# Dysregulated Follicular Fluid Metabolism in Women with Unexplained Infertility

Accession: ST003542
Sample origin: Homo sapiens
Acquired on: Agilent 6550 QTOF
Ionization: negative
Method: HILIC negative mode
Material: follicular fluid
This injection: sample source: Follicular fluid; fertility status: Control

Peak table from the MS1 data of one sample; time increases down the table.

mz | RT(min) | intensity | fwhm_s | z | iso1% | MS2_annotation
218.9806 | 4.45 | 3.1e3 | 35 | - | - |
178.9771 | 4.57 | 1.2e3 | 74 | - | - |
174.9542 | 4.68 | 5.8e3 | 257 | - | - |
201.0551 | 4.76 | 3.4e3 | 15 | - | - |
112.9844 | 4.78 | 1.3e3 | 87 | - | - |
103.0386 | 4.83 | 2.3e4 | 17 | 1 | 6 |
215.0701 | 4.83 | 2.0e3 | 9 | - | - |
165.0401 | 4.83 | 1.1e3 | 9 | - | - |
195.0492 | 4.86 | 8.6e3 | 18 | - | - |
196.8095 | 5.03 | 3.2e3 | 320 | - | - |
164.9256 | 5.03 | 1.7e3 | 90 | - | - |
199.8036 | 5.18 | 8.0e4 | 354 | - | - |
197.8068 | 5.20 | 1.7e5 | 354 | - | - |
193.8138 | 5.25 | 7.9e3 | 361 | - | - |
127.0384 | 5.39 | 2.4e3 | 20 | - | - |
145.0488 | 5.42 | 5.7e3 | 17 | 1 | 13 |
127.8684 | 5.42 | 1.8e3 | 22 | - | - |
117.0542 | 5.44 | 8.2e3 | 17 | - | - |
269.9132 | 5.44 | 2.4e3 | 18 | - | - |
125.8716 | 5.47 | 2.3e3 | 27 | - | - |
271.9113 | 5.47 | 2.0e3 | 18 | - | - |
135.0280 | 5.57 | 4.6e3 | 31 | 1 | 7 |
105.0177 | 5.59 | 1.5e3 | 15 | - | - |
158.9780 | 5.91 | 1.3e3 | 21 | - | - |
203.7976 | 6.15 | 1.5e3 | 297 | - | - |
293.1749 | 6.23 | 1.3e3 | 41 | - | - |
161.8418 | 6.25 | 1.2e3 | 213 | - | - |
259.8142 | 6.32 | 2.1e3 | 128 | - | - |
131.0698 | 6.32 | 1.6e3 | 36 | - | - |
645.2390 | 6.43 | 1.4e3 | 50 | - | - |
221.8406 | 6.48 | 5.0e3 | 128 | - | - |
607.2634 | 6.50 | 9.3e3 | 56 | 1 | 38 |
653.2686 | 6.50 | 8.7e3 | 55 | 1 | 41 |
643.2396 | 6.50 | 3.4e3 | 52 | 1 | 35 |
309.1694 | 6.53 | 1.8e3 | 55 | - | - |
255.8203 | 6.57 | 5.5e3 | 121 | - | - |
257.8172 | 6.65 | 5.3e3 | 131 | - | - |
193.0849 | 6.65 | 2.3e3 | 43 | - | - |
223.8377 | 6.70 | 1.2e3 | 76 | - | - |
166.8316 | 6.77 | 1.3e3 | 55 | - | - |
163.8392 | 6.93 | 1.3e3 | 33 | - | - |
194.0816 | 7.00 | 1.3e3 | 71 | - | - |
193.0861 | 7.04 | 1.3e3 | 27 | - | - |
158.8451 | 7.28 | 2.6e3 | 273 | - | - |
160.8407 | 7.36 | 3.6e4 | 569 | - | - |
275.8201 | 7.50 | 1.8e3 | 10 | - | - |
221.1167 | 7.75 | 1.6e3 | 94 | - | - |
277.8205 | 7.78 | 1.2e3 | 67 | - | - |
273.8253 | 7.90 | 3.2e3 | 121 | - | - |
204.9711 | 7.94 | 1.6e3 | 11 | - | - |
275.8226 | 8.06 | 3.1e3 | 117 | - | - |
211.0963 | 8.06 | 1.9e3 | 22 | - | - |
255.0856 | 8.08 | 3.6e3 | 22 | 1 | 15 |
345.0781 | 8.24 | 2.2e4 | 25 | 1 | 13 |
172.0347 | 8.24 | 3.4e3 | 29 | 2 | 20 |
367.0604 | 8.27 | 1.5e3 | 28 | 1 | 22 |
237.0901 | 8.27 | 1.2e3 | 35 | - | - |
362.9391 | 8.36 | 1.4e3 | 54 | - | - |
514.8917 | 8.47 | 1.4e3 | 54 | - | - |
112.9844 | 8.48 | 2.7e4 | 101 | 1 | 4 |
248.9589 | 8.52 | 1.4e4 | 68 | - | - |
154.9725 | 8.53 | 5.5e3 | 68 | - | - |
129.0541 | 8.59 | 6.2e3 | 103 | 1 | 9 |
384.9335 | 8.59 | 3.4e3 | 59 | - | - |
378.9166 | 8.59 | 2.4e3 | 54 | - | - |
204.9696 | 8.71 | 3.2e3 | 65 | - | - |
128.0341 | 8.90 | 1.1e4 | 24 | - | - |
259.8147 | 9.97 | 1.5e3 | 71 | - | - |
130.9889 | 10.17 | 1.4e3 | 12 | - | - |
174.8271 | 10.32 | 1.0e4 | 264 | - | - |
263.1021 | 10.41 | 1.6e4 | 24 | 1 | 15 |
145.0602 | 10.43 | 5.2e3 | 24 | - | - |
653.2697 | 10.46 | 1.4e3 | 181 | - | - |
173.8299 | 10.50 | 1.7e3 | 245 | - | - |
172.8295 | 10.64 | 2.3e4 | 271 | - | - |
132.8665 | 10.66 | 9.3e3 | 358 | - | - |
176.8247 | 10.66 | 3.1e3 | 257 | - | - |
170.8320 | 10.84 | 2.6e4 | 271 | - | - |
136.8614 | 10.86 | 3.8e3 | 332 | - | - |
168.8348 | 10.87 | 1.8e4 | 267 | - | - |
147.0288 | 10.87 | 1.2e3 | 19 | - | - |
174.9554 | 10.89 | 1.6e3 | 29 | - | - |
180.9883 | 11.04 | 3.7e3 | 95 | - | - |
181.0493 | 11.04 | 2.4e3 | 21 | - | - |
147.0254 | 11.04 | 1.4e3 | 11 | - | - |
134.8642 | 11.07 | 1.0e4 | 344 | - | - |
230.9863 | 11.16 | 2.7e3 | 69 | - | - |
154.9920 | 11.16 | 1.5e3 | 132 | - | - |
125.0233 | 11.25 | 1.4e3 | 63 | - | - |
259.8152 | 11.27 | 1.7e3 | 11 | - | - |
162.9993 | 11.27 | 1.5e3 | 77 | - | - |
258.9940 | 11.30 | 1.3e3 | 17 | - | - |
244.9873 | 11.36 | 1.2e3 | 36 | - | - |
171.8320 | 11.44 | 2.3e3 | 203 | - | - |
291.0084 | 11.44 | 1.3e3 | 24 | - | - |
172.9919 | 11.47 | 1.3e3 | 43 | - | - |
130.9913 | 11.50 | 2.1e3 | 157 | - | - |
165.0547 | 11.50 | 1.4e3 | 25 | - | - |
167.8353 | 11.52 | 1.4e3 | 104 | - | - |
194.9879 | 11.52 | 1.4e3 | 133 | - | - |
224.9957 | 11.61 | 1.4e3 | 35 | - | - |
133.0134 | 11.61 | 1.3e3 | 72 | - | - |
150.0219 | 11.67 | 1.6e3 | 21 | - | - |
147.0245 | 11.67 | 1.6e3 | 59 | - | - |
258.9973 | 11.67 | 1.3e3 | 39 | - | - |
129.0178 | 11.68 | 1.2e3 | 74 | - | - |
301.0492 | 11.70 | 3.9e3 | 25 | 1 | 17 |
267.0711 | 11.70 | 1.8e3 | 45 | - | - |
224.9974 | 11.70 | 1.4e3 | 30 | - | - |
142.9915 | 11.70 | 1.2e3 | 57 | - | - |
347.2207 | 11.72 | 1.8e3 | 48 | - | - |
291.0067 | 11.72 | 1.4e3 | 26 | - | - |
192.9884 | 11.75 | 3.6e3 | 123 | - | - |
226.9933 | 11.81 | 1.4e3 | 174 | - | - |
162.9994 | 11.90 | 2.1e3 | 78 | - | - |
169.8328 | 11.90 | 2.0e3 | 104 | - | - |
308.9966 | 11.90 | 1.4e3 | 46 | - | - |
230.9903 | 11.91 | 1.3e3 | 9 | - | - |
140.9682 | 11.99 | 2.0e3 | 48 | - | - |
276.9913 | 12.01 | 1.6e3 | 108 | - | - |
204.9890 | 12.02 | 3.2e3 | 81 | - | - |
541.3317 | 12.02 | 2.2e3 | 37 | - | - |
277.0827 | 12.02 | 1.3e3 | 26 | - | - |
480.3078 | 12.05 | 2.7e3 | 36 | - | - |
540.3285 | 12.09 | 7.4e3 | 38 | - | - |
215.0530 | 12.09 | 1.4e3 | 31 | - | - |
230.9867 | 12.18 | 1.2e3 | 13 | - | - |
308.9976 | 12.20 | 1.6e3 | 18 | - | - |
236.9930 | 12.20 | 1.4e3 | 47 | - | - |
170.9856 | 12.20 | 1.2e3 | 15 | - | - |
198.9989 | 12.30 | 1.3e3 | 64 | - | - |
242.9864 | 12.31 | 2.5e3 | 93 | - | - |
246.9978 | 12.31 | 1.4e3 | 5 | - | - |
224.9945 | 12.35 | 2.1e3 | 51 | - | - |
291.0023 | 12.35 | 1.4e3 | 10 | - | - |
142.9914 | 12.35 | 1.3e3 | 57 | - | - |
214.9950 | 12.35 | 1.2e3 | 73 | - | - |
190.9945 | 12.39 | 1.5e3 | 51 | - | - |
259.8140 | 12.44 | 2.2e3 | 103 | - | - |
220.9842 | 12.47 | 1.9e3 | 84 | - | - |
264.9910 | 12.47 | 1.7e3 | 43 | - | - |
195.1007 | 12.49 | 5.2e3 | 30 | - | - |
254.9872 | 12.49 | 1.2e3 | 108 | - | - |
315.0088 | 12.51 | 1.2e3 | 11 | - | - |
239.0906 | 12.54 | 9.8e3 | 28 | 1 | 16 |
208.9838 | 12.54 | 1.4e3 | 53 | - | - |
196.9840 | 12.54 | 1.3e3 | 17 | - | - |
307.0019 | 12.56 | 1.2e3 | 41 | - | - |
255.8205 | 12.58 | 5.9e3 | 142 | - | - |
198.9971 | 12.58 | 1.4e3 | 18 | - | - |
184.8752 | 12.58 | 1.2e3 | 76 | - | - |
298.9967 | 12.58 | 1.2e3 | 15 | - | - |
216.9901 | 12.60 | 1.9e3 | 99 | - | - |
283.0006 | 12.60 | 1.4e3 | 13 | - | - |
202.9935 | 12.60 | 1.2e3 | 105 | - | - |
284.9993 | 12.61 | 1.3e3 | 24 | - | - |
248.9755 | 12.64 | 1.3e3 | 28 | - | - |
250.9956 | 12.64 | 1.2e3 | 32 | - | - |
176.8196 | 12.66 | 2.4e3 | 63 | - | - |
140.9951 | 12.66 | 1.2e3 | 87 | - | - |
248.9976 | 12.66 | 1.2e3 | 34 | - | - |
116.9944 | 12.71 | 2.5e3 | 138 | - | - |
215.0527 | 12.71 | 1.8e3 | 11 | - | - |
232.9849 | 12.71 | 1.6e3 | 73 | - | - |
274.9949 | 12.71 | 1.3e3 | 36 | - | - |
219.8439 | 12.80 | 8.0e3 | 139 | - | - |
182.9866 | 12.80 | 1.7e3 | 53 | - | - |
220.7731 | 12.80 | 1.3e3 | 44 | - | - |
260.7284 | 12.83 | 2.3e3 | 28 | - | - |
241.7564 | 12.83 | 1.5e3 | 32 | - | - |
206.7882 | 12.83 | 1.3e3 | 31 | - | - |
214.9934 | 12.85 | 1.8e3 | 37 | - | - |
243.7538 | 12.85 | 1.2e3 | 19 | - | - |
214.7816 | 12.87 | 5.6e3 | 42 | - | - |
178.8135 | 12.88 | 2.8e3 | 49 | - | - |
158.9866 | 12.88 | 2.5e3 | 24 | - | - |
182.9899 | 12.88 | 2.0e3 | 18 | - | - |
110.9566 | 12.88 | 2.0e3 | 37 | - | - |
183.0057 | 12.88 | 1.3e3 | 12 | - | - |
257.8175 | 12.90 | 6.5e3 | 142 | - | - |
216.7789 | 12.90 | 5.5e3 | 47 | - | - |
262.7268 | 12.90 | 1.6e3 | 26 | - | - |
180.8117 | 12.90 | 1.6e3 | 50 | - | - |
221.8406 | 12.94 | 5.8e3 | 134 | - | - |
258.7314 | 12.94 | 2.0e3 | 24 | - | - |
236.9919 | 12.94 | 1.2e3 | 13 | - | - |
178.9936 | 12.96 | 1.7e3 | 39 | - | - |
223.8376 | 12.96 | 1.5e3 | 84 | - | - |
240.9901 | 12.96 | 1.2e3 | 85 | - | - |
212.7843 | 12.97 | 2.8e3 | 39 | - | - |
218.7767 | 13.00 | 3.0e3 | 43 | - | - |
170.9864 | 13.02 | 5.8e3 | 22 | - | - |
153.8671 | 13.02 | 4.9e3 | 87 | - | - |
155.8642 | 13.02 | 2.8e3 | 98 | - | - |
152.9957 | 13.02 | 2.5e3 | 51 | - | - |
125.0228 | 13.02 | 1.9e3 | 45 | - | - |
190.9951 | 13.02 | 1.8e3 | 40 | - | - |
204.9895 | 13.02 | 1.2e3 | 17 | - | - |
248.9729 | 13.02 | 1.2e3 | 34 | - | - |
417.0701 | 13.04 | 7.2e3 | 28 | 1 | 21 |
169.0119 | 13.04 | 4.9e3 | 87 | - | - |
373.0813 | 13.04 | 3.0e3 | 29 | 1 | 33 |
128.9961 | 13.04 | 2.6e3 | 63 | - | - |
132.9912 | 13.04 | 2.0e3 | 66 | - | - |
187.0060 | 13.07 | 1.7e5 | 13 | 1 | 6 |
174.0394 | 13.07 | 3.3e4 | 15 | 1 | 16 |
311.2214 | 13.07 | 1.8e4 | 12 | 1 | 17 |
107.0491 | 13.07 | 1.5e4 | 13 | 1 | 8 |
215.0539 | 13.07 | 1.1e4 | 16 | 1 | 13 |
311.1714 | 13.07 | 7.8e3 | 13 | 1 | 22 |
111.0074 | 13.07 | 6.2e3 | 17 | - | - |
325.1829 | 13.07 | 5.4e3 | 18 | 1 | 19 |
130.0494 | 13.07 | 4.0e3 | 15 | - | - |
146.9874 | 13.07 | 3.7e3 | 15 | - | - |
261.0860 | 13.07 | 3.5e3 | 13 | - | - |
127.0384 | 13.07 | 3.1e3 | 17 | - | - |
321.1698 | 13.07 | 2.9e3 | 15 | - | - |
153.0539 | 13.07 | 2.8e3 | 15 | - | - |
367.1568 | 13.07 | 2.7e3 | 25 | - | - |
297.1526 | 13.07 | 2.6e3 | 18 | 1 | 19 |
345.0865 | 13.07 | 2.4e3 | 18 | - | - |
167.0205 | 13.07 | 2.1e3 | 15 | - | - |
292.9898 | 13.07 | 1.8e3 | 11 | - | - |
265.1461 | 13.07 | 1.8e3 | 11 | - | - |
133.0131 | 13.07 | 1.7e3 | 20 | - | - |
317.0968 | 13.07 | 1.7e3 | 17 | - | - |
114.0186 | 13.07 | 1.5e3 | 16 | - | - |
391.2840 | 13.07 | 1.5e3 | 17 | - | - |
129.0182 | 13.07 | 1.5e3 | 17 | - | - |
177.0194 | 13.07 | 1.5e3 | 31 | - | - |
293.1775 | 13.07 | 1.4e3 | 17 | - | - |
162.0183 | 13.07 | 1.4e3 | 133 | - | - |
113.0236 | 13.07 | 1.3e3 | 24 | - | - |
171.0655 | 13.07 | 1.3e3 | 15 | - | - |
121.0287 | 13.07 | 1.3e3 | 15 | - | - |
314.9996 | 13.07 | 1.3e3 | 11 | - | - |
286.9924 | 13.07 | 1.2e3 | 13 | - | - |
234.9978 | 13.07 | 1.2e3 | 15 | - | - |
199.0017 | 13.07 | 1.2e3 | 23 | - | - |
116.9270 | 13.07 | 1.2e3 | 45 | - | - |
210.9747 | 13.07 | 1.2e3 | 18 | - | - |
135.8923 | 13.07 | 1.2e3 | 20 | - | - |
343.9938 | 13.15 | 9.0e4 | 14 | 1 | 12 |
162.8379 | 13.15 | 3.7e4 | 23 | 1 | 2 |
239.0909 | 13.15 | 1.4e4 | 11 | - | - |
247.0381 | 13.15 | 1.2e4 | 17 | - | - |
267.0652 | 13.15 | 1.1e4 | 17 | 1 | 9 |
126.0180 | 13.15 | 1.1e4 | 15 | - | - |
234.9146 | 13.15 | 1.1e4 | 11 | - | - |
144.0296 | 13.15 | 7.7e3 | 15 | - | - |
232.9234 | 13.15 | 7.5e3 | 11 | - | - |
208.9334 | 13.15 | 6.9e3 | 11 | - | - |
195.1006 | 13.15 | 6.7e3 | 12 | - | - |
267.1230 | 13.15 | 5.9e3 | 14 | - | - |
154.9452 | 13.15 | 5.6e3 | 14 | - | - |
249.0370 | 13.15 | 5.6e3 | 16 | - | - |
103.9187 | 13.15 | 4.7e3 | 14 | - | - |
341.9974 | 13.15 | 4.5e3 | 11 | - | - |
138.8735 | 13.15 | 3.8e3 | 11 | - | - |
172.9555 | 13.15 | 3.5e3 | 16 | - | - |
249.0868 | 13.15 | 3.3e3 | 14 | - | - |
190.0471 | 13.15 | 3.3e3 | 16 | - | - |
166.8326 | 13.15 | 2.4e3 | 11 | - | - |
223.1336 | 13.15 | 2.0e3 | 16 | - | - |
300.0040 | 13.15 | 1.5e3 | 11 | - | - |
312.8955 | 13.15 | 1.2e3 | 17 | - | - |
258.9201 | 13.22 | 1.9e3 | 69 | - | - |
175.9464 | 13.22 | 1.7e3 | 17 | - | - |
354.0509 | 13.67 | 1.4e3 | 53 | - | - |
245.0469 | 13.86 | 3.1e3 | 49 | - | - |
353.0468 | 13.93 | 6.6e3 | 49 | - | - |
178.0494 | 14.49 | 2.3e4 | 35 | 1 | 10 |
134.0595 | 14.51 | 2.9e3 | 37 | - | - |
215.0538 | 14.67 | 4.1e3 | 64 | - | - |
153.0543 | 14.68 | 1.6e3 | 48 | - | - |
218.9948 | 14.72 | 1.5e3 | 23 | - | - |
171.0659 | 14.76 | 1.2e3 | 58 | - | - |
127.0387 | 14.78 | 1.8e3 | 93 | - | - |
175.0409 | 14.87 | 1.3e3 | 67 | - | - |
247.0382 | 14.98 | 2.7e3 | 34 | 1 | 11 |
325.1789 | 14.98 | 1.8e3 | 14 | - | - |
236.9086 | 15.01 | 1.5e3 | 27 | - | - |
156.9374 | 15.10 | 2.4e3 | 54 | - | - |
166.0162 | 15.18 | 2.6e3 | 25 | - | - |
247.0362 | 15.20 | 3.4e3 | 16 | - | - |
124.0058 | 15.30 | 1.1e4 | 25 | - | - |
175.0399 | 15.30 | 1.9e3 | 29 | - | - |
511.2885 | 15.37 | 1.8e3 | 68 | - | - |
152.0007 | 15.53 | 4.3e3 | 25 | - | - |
312.8938 | 15.74 | 1.8e3 | 15 | - | - |
336.8963 | 15.87 | 1.8e3 | 85 | - | - |
260.9160 | 15.92 | 1.4e3 | 98 | - | - |
302.1122 | 15.97 | 3.0e3 | 43 | 1 | 20 |
252.9238 | 16.01 | 1.9e3 | 33 | - | - |
246.9400 | 16.01 | 1.2e3 | 62 | - | - |
174.9463 | 16.05 | 3.3e4 | 83 | 1 | 8 |
154.9447 | 16.05 | 1.4e4 | 69 | 1 | 11 |
268.8997 | 16.05 | 2.3e3 | 62 | - | - |
154.9993 | 16.05 | 2.3e3 | 29 | - | - |
151.0136 | 16.05 | 2.2e3 | 52 | - | - |
274.8798 | 16.05 | 1.9e3 | 40 | - | - |
216.9077 | 16.05 | 1.9e3 | 25 | - | - |
290.9036 | 16.05 | 1.9e3 | 37 | - | - |
177.0197 | 16.05 | 1.7e3 | 55 | - | - |
211.9298 | 16.05 | 1.6e3 | 43 | - | - |
270.8973 | 16.05 | 1.6e3 | 40 | - | - |
250.0363 | 16.05 | 1.4e3 | 27 | - | - |
257.9237 | 16.05 | 1.4e3 | 89 | - | - |
370.8654 | 16.05 | 1.4e3 | 21 | - | - |
210.9736 | 16.05 | 1.3e3 | 52 | - | - |
169.0107 | 16.05 | 1.2e3 | 58 | - | - |
247.0403 | 16.10 | 3.3e4 | 40 | 1 | 11 |
232.9231 | 16.10 | 3.0e4 | 46 | - | - |
234.9169 | 16.10 | 2.3e4 | 53 | - | - |
208.9331 | 16.10 | 2.1e4 | 52 | - | - |
210.9299 | 16.10 | 1.2e4 | 52 | - | - |
172.9564 | 16.10 | 1.0e4 | 72 | - | - |
286.9101 | 16.10 | 7.0e3 | 43 | 1 | 17 |
136.8893 | 16.10 | 5.6e3 | 93 | - | - |
156.9380 | 16.10 | 5.0e3 | 74 | - | - |
233.9223 | 16.10 | 5.0e3 | 43 | - | - |
236.9124 | 16.10 | 4.1e3 | 50 | - | - |
312.8988 | 16.10 | 2.5e3 | 40 | 1 | 28 |
209.9328 | 16.10 | 2.4e3 | 55 | - | - |
350.0793 | 16.10 | 2.1e3 | 27 | 1 | 34 |
116.9268 | 16.10 | 1.7e3 | 90 | - | - |
310.9010 | 16.10 | 1.7e3 | 46 | - | - |
298.0227 | 16.10 | 1.6e3 | 27 | - | - |
317.0952 | 16.10 | 1.4e3 | 26 | - | - |
186.9742 | 16.10 | 1.3e3 | 42 | - | - |
366.8852 | 16.10 | 1.3e3 | 37 | - | - |
343.9932 | 16.16 | 3.1e4 | 31 | 1 | 13 |
292.8896 | 16.16 | 5.3e3 | 50 | 1 | 21 |
325.0157 | 16.16 | 3.7e3 | 29 | 1 | 26 |
214.9125 | 16.16 | 3.6e3 | 46 | - | - |
345.0860 | 16.16 | 3.4e3 | 29 | 1 | 22 |
235.9171 | 16.16 | 3.3e3 | 48 | - | - |
274.0499 | 16.16 | 2.5e3 | 32 | - | - |
136.8635 | 16.16 | 2.2e3 | 27 | - | - |
103.9185 | 16.16 | 2.1e3 | 34 | - | - |
297.1496 | 16.16 | 2.0e3 | 34 | - | - |
199.0048 | 16.16 | 2.0e3 | 32 | - | - |
341.9987 | 16.16 | 1.9e3 | 25 | - | - |
253.0078 | 16.16 | 1.7e3 | 24 | - | - |
162.0180 | 16.16 | 1.6e3 | 67 | - | - |
528.0877 | 16.16 | 1.5e3 | 22 | - | - |
393.2784 | 16.16 | 1.5e3 | 48 | - | - |
394.0709 | 16.16 | 1.5e3 | 40 | - | - |
202.9975 | 16.16 | 1.3e3 | 31 | - | - |
397.2025 | 16.16 | 1.3e3 | 24 | - | - |
251.0340 | 16.16 | 1.3e3 | 29 | - | - |
293.1765 | 16.16 | 1.2e3 | 34 | - | - |
311.1672 | 16.22 | 9.4e3 | 35 | 1 | 22 |
325.1828 | 16.22 | 8.1e3 | 32 | 1 | 19 |
343.0668 | 16.22 | 6.0e3 | 15 | - | - |
417.0704 | 16.22 | 6.0e3 | 24 | 1 | 30 |
373.0787 | 16.22 | 3.0e3 | 27 | - | - |
212.9273 | 16.22 | 2.5e3 | 50 | - | - |
297.1523 | 16.22 | 2.1e3 | 42 | - | - |
196.9880 | 16.22 | 1.3e3 | 32 | - | - |
211.0004 | 16.22 | 1.3e3 | 34 | - | - |
276.0488 | 16.22 | 1.3e3 | 35 | - | - |
309.1722 | 16.22 | 1.2e3 | 27 | - | - |
124.9907 | 16.29 | 4.8e5 | 18 | 1 | 3 |
303.0497 | 16.29 | 1.1e4 | 18 | 1 | 16 |
457.1625 | 16.29 | 2.9e3 | 18 | 1 | 20 |
373.0829 | 16.29 | 2.5e3 | 37 | - | - |
419.0511 | 16.29 | 2.1e3 | 24 | 1 | 33 |
495.2944 | 16.29 | 2.0e3 | 24 | - | - |
122.9743 | 16.29 | 1.9e3 | 22 | - | - |
365.0488 | 16.29 | 1.7e3 | 27 | - | - |
393.0677 | 16.29 | 1.6e3 | 15 | - | - |
250.9934 | 16.29 | 1.4e3 | 38 | - | - |
513.1745 | 16.29 | 1.4e3 | 15 | - | - |
192.9890 | 16.29 | 1.3e3 | 50 | - | - |
144.0439 | 16.29 | 1.3e3 | 33 | - | - |
163.0029 | 16.29 | 1.2e3 | 43 | - | - |
118.0351 | 16.29 | 1.2e3 | 18 | - | - |
245.0926 | 16.35 | 3.9e6 | 22 | 1 | 13 | C13H13N2O3-
203.0817 | 16.35 | 2.7e5 | 22 | 1 | 11 | C11H11N2O2-
116.0491 | 16.35 | 1.1e5 | 22 | - | - |
201.1023 | 16.35 | 9.8e4 | 22 | 1 | 13 |
491.1925 | 16.35 | 9.2e4 | 14 | 1 | 26 | C26H27N4O6-
142.0649 | 16.35 | 2.1e4 | 22 | 1 | 12 |
265.1463 | 16.35 | 1.8e4 | 26 | 1 | 13 |
130.0646 | 16.35 | 1.6e4 | 22 | 1 | 11 |
106.9795 | 16.35 | 1.4e4 | 18 | - | - |
117.0469 | 16.35 | 8.3e3 | 30 | - | - |
183.0909 | 16.35 | 4.8e3 | 22 | 1 | 15 |
186.0538 | 16.35 | 4.1e3 | 22 | - | - |
126.9034 | 16.35 | 4.0e3 | 29 | - | - |
159.0913 | 16.35 | 3.5e3 | 23 | - | - |
199.0857 | 16.35 | 3.0e3 | 15 | - | - |
371.0900 | 16.35 | 2.1e3 | 14 | - | - |
157.0755 | 16.35 | 2.0e3 | 22 | - | - |
156.0796 | 16.35 | 1.9e3 | 26 | - | - |
111.0072 | 16.35 | 1.6e3 | 163 | - | - |
196.9836 | 16.35 | 1.2e3 | 76 | - | - |
216.9095 | 16.35 | 1.2e3 | 14 | - | - |
181.0773 | 16.35 | 1.2e3 | 26 | - | - |
